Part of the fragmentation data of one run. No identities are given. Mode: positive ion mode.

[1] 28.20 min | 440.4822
56.9440 | 0.147
71.0561 | 0.069
85.1180 | 0.043
96.9470 | 0.058
283.2050 | 0.052
300.2081 | 0.068
327.0700 | 0.345
328.0620 | 0.721
340.3990 | 0.144
356.8980 | 0.055
370.7150 | 0.195
383.1140 | 0.173
384.1341 | 1.000
398.6501 | 0.048

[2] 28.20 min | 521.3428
81.0310 | 0.043
86.0331 | 0.063
102.1150 | 0.048
104.0561 | 0.529
105.0510 | 0.100
123.0330 | 0.055
149.0861 | 0.046
184.1270 | 1.000
185.0330 | 0.248
264.0490 | 0.034
265.2931 | 0.094
282.2810 | 0.043
299.1180 | 0.048
503.4280 | 0.165

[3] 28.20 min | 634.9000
203.1850 | 0.124
269.0951 | 0.105
287.3480 | 0.109
313.2560 | 1.000
337.2471 | 0.130
356.8670 | 0.171
398.8750 | 0.111
426.8820 | 0.377
468.7800 | 0.290
469.1341 | 0.107
483.6510 | 0.135
510.9410 | 0.464
525.9290 | 0.231
553.0210 | 0.343

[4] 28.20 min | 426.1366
57.0210 | 0.128
70.9690 | 0.171
80.9851 | 0.142
85.0290 | 0.329
101.0370 | 0.374
111.1101 | 0.177
155.0500 | 0.180
228.9430 | 1.000
270.9510 | 0.726
348.9290 | 0.188
354.9641 | 0.175
356.0380 | 0.707
383.9460 | 0.129
426.1381 | 0.766

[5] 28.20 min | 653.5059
81.0391 | 0.082
91.0330 | 0.036
95.1061 | 0.054
97.1320 | 0.026
105.0521 | 0.026
119.1250 | 0.046
123.1191 | 0.035
131.0281 | 0.030
133.1091 | 0.027
485.2840 | 0.053
541.4440 | 0.481
597.4681 | 1.000
598.1971 | 0.035
635.7390 | 0.031

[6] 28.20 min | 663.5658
383.2170 | 0.025
439.2550 | 0.192
495.3420 | 1.000
551.3480 | 0.857
607.4260 | 0.441

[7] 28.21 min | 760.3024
183.9380 | 1.000
186.0090 | 0.046
314.3310 | 0.017
496.4250 | 0.018
577.5690 | 0.014

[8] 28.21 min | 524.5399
56.9790 | 0.030
71.1011 | 0.048
83.0310 | 0.032
86.1060 | 0.070
95.0601 | 0.054
104.0950 | 0.652
109.0190 | 0.033
183.9380 | 1.000
256.2410 | 0.107
268.2780 | 0.391
286.1010 | 0.042
341.4021 | 0.030
398.6660 | 0.043
506.4800 | 0.398

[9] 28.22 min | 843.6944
86.0170 | 0.113
124.9540 | 0.017
146.9240 | 0.096
184.0370 | 1.000
184.8150 | 0.033
186.1591 | 0.016
201.0560 | 0.021
307.3430 | 0.043
592.5620 | 0.023
600.2850 | 0.016
660.5961 | 0.127
784.5840 | 0.296
785.1790 | 0.033
825.7260 | 0.029

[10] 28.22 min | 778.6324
81.0841 | 0.057
91.0981 | 0.044
93.1010 | 0.060
95.1050 | 0.071
109.1460 | 0.039
119.0831 | 0.041
121.0451 | 0.046
184.0580 | 0.168
294.2841 | 0.095
307.3240 | 0.055
361.2640 | 0.057
387.3351 | 1.000
392.3170 | 0.264
637.6041 | 0.063

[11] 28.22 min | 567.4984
81.0891 | 0.168
97.1070 | 0.092
104.1320 | 0.109
123.1040 | 0.176
184.1241 | 0.131
285.2660 | 0.338
286.1371 | 0.270
311.3490 | 0.252
313.3840 | 0.129
314.2860 | 0.201
339.2331 | 0.176
340.3210 | 0.292
368.4380 | 1.000
550.5540 | 0.883

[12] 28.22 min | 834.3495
86.0621 | 0.068
87.0001 | 0.012
124.9720 | 0.019
146.9360 | 0.054
184.0910 | 1.000
185.0140 | 0.141
314.3670 | 0.018
315.3370 | 0.029
630.6470 | 0.031
651.5750 | 0.028
652.5590 | 0.196
775.4111 | 0.020
776.6080 | 0.083

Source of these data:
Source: Homo sapiens
Instrument: Orbitrap Eclipse
Preparation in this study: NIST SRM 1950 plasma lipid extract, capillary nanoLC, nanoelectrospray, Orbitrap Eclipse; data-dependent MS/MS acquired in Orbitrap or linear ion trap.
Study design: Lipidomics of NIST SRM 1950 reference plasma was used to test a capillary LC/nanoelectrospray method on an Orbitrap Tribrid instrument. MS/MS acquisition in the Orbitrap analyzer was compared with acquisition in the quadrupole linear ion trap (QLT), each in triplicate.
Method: MS/MS in quadrupole linear ion trap
Material: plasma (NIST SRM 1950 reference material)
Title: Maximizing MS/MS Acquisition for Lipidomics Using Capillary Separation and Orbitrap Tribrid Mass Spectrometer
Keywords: lipidomics, nanoLC, tribrid instrument
MassIVE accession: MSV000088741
